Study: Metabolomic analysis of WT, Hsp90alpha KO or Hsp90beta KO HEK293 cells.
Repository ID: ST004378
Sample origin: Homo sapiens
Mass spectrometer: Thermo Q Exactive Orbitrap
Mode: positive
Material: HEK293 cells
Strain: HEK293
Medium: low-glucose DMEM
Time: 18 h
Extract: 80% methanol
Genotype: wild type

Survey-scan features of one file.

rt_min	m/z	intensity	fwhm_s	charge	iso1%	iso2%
0.05	81.045	1.3e6	5	-	-	-
0.10	83.060	1.4e6	9	-	-	-
0.32	102.128	2.7e6	13	-	-	-
0.32	136.062	3.9e5	32	-	-	-
0.43	81.045	1.5e6	9	-	-	-
0.56	102.128	2.9e6	24	-	-	-
0.56	81.045	1.5e6	20	-	-	-
0.67	83.060	1.6e6	37	-	-	-
0.74	102.128	2.7e6	7	-	-	-
0.94	102.128	2.9e6	24	1	0	-
0.94	81.045	1.5e6	36	-	-	-
0.96	83.060	1.7e6	36	-	-	-
1.36	83.060	1.6e6	7	-	-	-
1.36	81.045	1.3e6	12	-	-	-
1.59	102.128	2.8e6	37	-	-	-
1.65	81.045	1.4e6	7	-	-	-
1.76	708.488	4.0e5	14	1	45	14
1.78	484.311	1.1e6	15	1	27	5
1.78	542.353	7.1e5	15	1	31	6
1.78	576.410	7.0e5	14	1	35	7
1.78	532.384	7.0e5	14	1	30	7
1.78	498.327	6.8e5	15	1	25	5
1.78	620.436	6.7e5	13	1	35	7
1.78	488.358	6.4e5	15	1	29	5
1.78	664.462	5.4e5	15	1	38	10
1.78	586.379	4.6e5	15	1	32	7
1.80	83.060	3.5e6	15	-	-	-
1.80	440.285	9.5e5	15	1	24	-
1.80	528.337	6.6e5	14	1	27	5
1.80	444.331	5.1e5	15	1	25	5
1.80	470.296	5.0e5	15	-	-	-
1.82	354.285	3.0e7	15	1	19	2
1.82	384.295	1.7e6	15	1	20	3
1.82	426.269	8.2e5	15	1	21	4
1.84	382.243	7.7e5	15	1	20	4
1.84	415.211	7.6e5	15	1	26	4
1.84	432.238	5.9e5	16	1	29	-
1.91	404.206	3.9e5	15	1	24	-
1.97	83.060	3.4e6	17	-	-	-
1.97	298.222	3.8e5	11	1	15	-
